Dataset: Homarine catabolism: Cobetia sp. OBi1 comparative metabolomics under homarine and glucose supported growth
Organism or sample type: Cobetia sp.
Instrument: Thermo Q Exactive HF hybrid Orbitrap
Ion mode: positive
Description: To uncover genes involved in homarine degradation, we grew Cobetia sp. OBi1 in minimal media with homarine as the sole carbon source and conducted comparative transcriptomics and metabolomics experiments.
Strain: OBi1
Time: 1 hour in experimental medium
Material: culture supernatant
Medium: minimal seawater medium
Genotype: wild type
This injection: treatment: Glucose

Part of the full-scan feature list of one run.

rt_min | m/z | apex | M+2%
2.74 | 127.123 | 2.5e4 | -
2.74 | 209.154 | 2.1e4 | -
2.74 | 456.027 | 1.9e4 | -
2.76 | 407.051 | 3.1e4 | -
2.76 | 187.145 | 2.6e4 | -
2.76 | 71.050 | 2.3e4 | -
2.77 | 226.054 | 2.9e4 | -
2.77 | 153.091 | 2.8e4 | -
2.77 | 113.046 | 2.7e4 | -
2.79 | 96.056 | 3.1e4 | -
2.79 | 346.026 | 2.8e4 | -
2.79 | 188.046 | 2.6e4 | -
2.79 | 177.114 | 2.4e4 | -
2.79 | 515.162 | 2.2e4 | -
2.80 | 493.328 | 2.5e4 | -
2.80 | 438.379 | 2.5e4 | -
2.80 | 116.127 | 2.2e4 | -
2.80 | 202.217 | 1.9e4 | -
2.82 | 273.127 | 3.5e4 | -
2.82 | 170.027 | 2.9e4 | -
2.82 | 77.039 | 2.4e4 | -
2.83 | 167.093 | 1.2e5 | -
2.83 | 224.100 | 4.2e4 | -
2.85 | 149.060 | 2.6e4 | -
2.85 | 339.088 | 2.2e4 | -
2.85 | 153.103 | 2.1e4 | -
2.86 | 167.155 | 3.7e4 | -
2.86 | 97.042 | 3.0e4 | -
2.86 | 68.050 | 2.6e4 | -
2.86 | 377.145 | 2.5e4 | -
2.88 | 84.082 | 3.5e4 | -
2.88 | 221.071 | 2.8e4 | -
2.88 | 156.066 | 2.7e4 | -
2.88 | 179.064 | 2.3e4 | -
2.88 | 294.952 | 2.1e4 | -
2.89 | 105.045 | 7.9e4 | -
2.89 | 126.078 | 4.3e4 | -
2.89 | 137.035 | 3.5e4 | -
2.89 | 217.108 | 3.2e4 | -
2.91 | 155.045 | 4.4e4 | -
